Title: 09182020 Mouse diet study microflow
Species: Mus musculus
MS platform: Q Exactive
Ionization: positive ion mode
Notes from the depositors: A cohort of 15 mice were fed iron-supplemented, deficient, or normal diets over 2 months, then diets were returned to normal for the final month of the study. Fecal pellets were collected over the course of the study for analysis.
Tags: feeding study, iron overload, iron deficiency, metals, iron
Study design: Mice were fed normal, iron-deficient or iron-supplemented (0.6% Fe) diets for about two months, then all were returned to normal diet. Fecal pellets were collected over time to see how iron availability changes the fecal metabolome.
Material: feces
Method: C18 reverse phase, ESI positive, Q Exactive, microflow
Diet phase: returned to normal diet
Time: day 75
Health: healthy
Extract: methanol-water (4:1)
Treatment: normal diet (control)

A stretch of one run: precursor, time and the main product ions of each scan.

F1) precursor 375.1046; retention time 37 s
#1 85.0290:16
#2 87.0270:96
#3 105.0374:20
#4 111.0556:11
#5 116.0714:15
#6 133.0320:533
#7 149.0710:59
#8 197.0735:17
#9 243.0799:433
#10 281.0958:67
#11 375.1047:999

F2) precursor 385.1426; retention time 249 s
#1 124.0759:125
#2 180.1020:999
#3 303.1703:278

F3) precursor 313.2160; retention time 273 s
#1 81.0706:229
#2 91.0547:99
#3 93.0704:130
#4 95.0861:160
#5 105.0705:147
#6 107.0861:160
#7 109.1015:105
#8 119.0860:111
#9 121.1017:89
#10 131.0858:170
#11 133.1012:209
#12 135.1171:147
#13 143.0860:101
#14 145.1015:262
#15 147.1167:151
#16 149.1327:107
#17 151.0757:128
#18 157.1012:135
#19 159.1168:294
#20 161.1324:221
#21 171.1166:165
#22 173.1326:119
#23 177.0915:89
#24 185.1325:145
#25 203.1068:109
#26 211.1119:82
#27 211.1479:91
#28 222.1087:90
#29 231.1380:127
#30 252.1517:80
#31 253.1953:350
#32 267.1749:296
#33 267.2110:360
#34 277.1954:98
#35 295.2057:334
#36 313.2198:999

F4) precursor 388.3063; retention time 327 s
#1 81.0706:65
#2 83.0863:40
#3 86.0607:652
#4 88.0762:212
#5 90.0555:75
#6 93.0705:30
#7 95.0860:107
#8 96.0450:27
#9 102.0555:131
#10 104.0710:126
#11 107.0856:49
#12 108.0448:411
#13 109.1013:27
#14 116.0710:51
#15 132.0657:999
#16 133.1011:37
#17 146.0812:48
#18 153.8995:24
#19 159.1175:34
#20 161.1325:28
#21 269.7388:25
#22 294.2787:33
#23 306.2811:36
#24 322.2704:42
#25 324.2903:115
#26 330.3016:27
#27 342.3012:101
#28 352.2850:93
#29 370.2934:219
#30 388.3008:768

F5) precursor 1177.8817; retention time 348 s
#1 81.0708:32
#2 133.1012:23
#3 135.1172:43
#4 149.1329:24
#5 161.1325:38
#6 163.1484:34
#7 195.1382:27
#8 215.1799:26
#9 221.1541:32
#10 229.1950:37
#11 243.2099:48
#12 247.1676:37
#13 275.2006:27
#14 321.2586:29
#15 339.2690:128
#16 357.2789:999
#17 358.2824:121
#18 359.2847:22
#19 375.2881:31

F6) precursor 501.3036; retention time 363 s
#1 85.0963:11
#2 95.0858:11
#3 109.1004:14
#4 153.0519:12
#5 483.3460:215
#6 501.2992:999

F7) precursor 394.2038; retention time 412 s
#1 122.9219:47
#2 207.9711:53
#3 231.7325:52
#4 351.1622:179
#5 353.1774:371
#6 363.1013:63
#7 369.1714:84
#8 371.1885:999
#9 394.2064:202

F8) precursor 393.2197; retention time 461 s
#1 307.1356:155
#2 309.1501:243
#3 311.1663:260
#4 327.1607:154
#5 329.1776:999
#6 342.7592:63
#7 347.1872:386
#8 352.1935:150
#9 393.2148:62

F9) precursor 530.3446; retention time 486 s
#1 81.0708:27
#2 83.0865:26
#3 85.1020:28
#4 95.0864:48
#5 98.9850:45
#6 109.1020:32
#7 155.0107:97
#8 198.9746:117
#9 313.2737:999
#10 438.2068:119
#11 449.2672:109

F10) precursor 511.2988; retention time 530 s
#1 81.0706:21
#2 104.9927:418
#3 155.0108:37
#4 339.2895:243
#5 383.2887:45
#6 443.3109:999
#7 470.3308:29
#8 475.2865:26

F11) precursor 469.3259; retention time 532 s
#1 83.0861:14
#2 98.9846:79
#3 104.9927:626
#4 155.0105:202
#5 173.0201:40
#6 229.0474:37
#7 409.3052:83
#8 469.3268:999

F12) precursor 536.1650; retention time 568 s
#1 91.0579:93
#2 149.0449:201
#3 167.0555:225
#4 221.0842:41
#5 223.0636:45
#6 225.0430:44
#7 239.0948:77
#8 281.0509:178
#9 283.0304:60
#10 299.0616:999
#11 344.9763:139
#12 359.0284:80
#13 415.0367:121
#14 503.1077:44

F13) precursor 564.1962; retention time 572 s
#1 81.9119:23
#2 82.0656:50
#3 96.0936:27
#4 167.0563:32
#5 169.0407:28
#6 170.8474:32
#7 236.2370:35
#8 252.2690:106
#9 264.2685:999
#10 282.2796:131
#11 384.8754:30
#12 546.5236:78

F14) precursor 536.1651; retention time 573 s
#1 91.0580:91
#2 149.0449:187
#3 167.0556:244
#4 221.0846:29
#5 223.0635:34
#6 225.0428:47
#7 239.0947:79
#8 264.2678:38
#9 281.0509:170
#10 283.0309:61
#11 299.0618:999
#12 344.9760:126
#13 359.0287:80
#14 415.0361:100
#15 503.1083:41
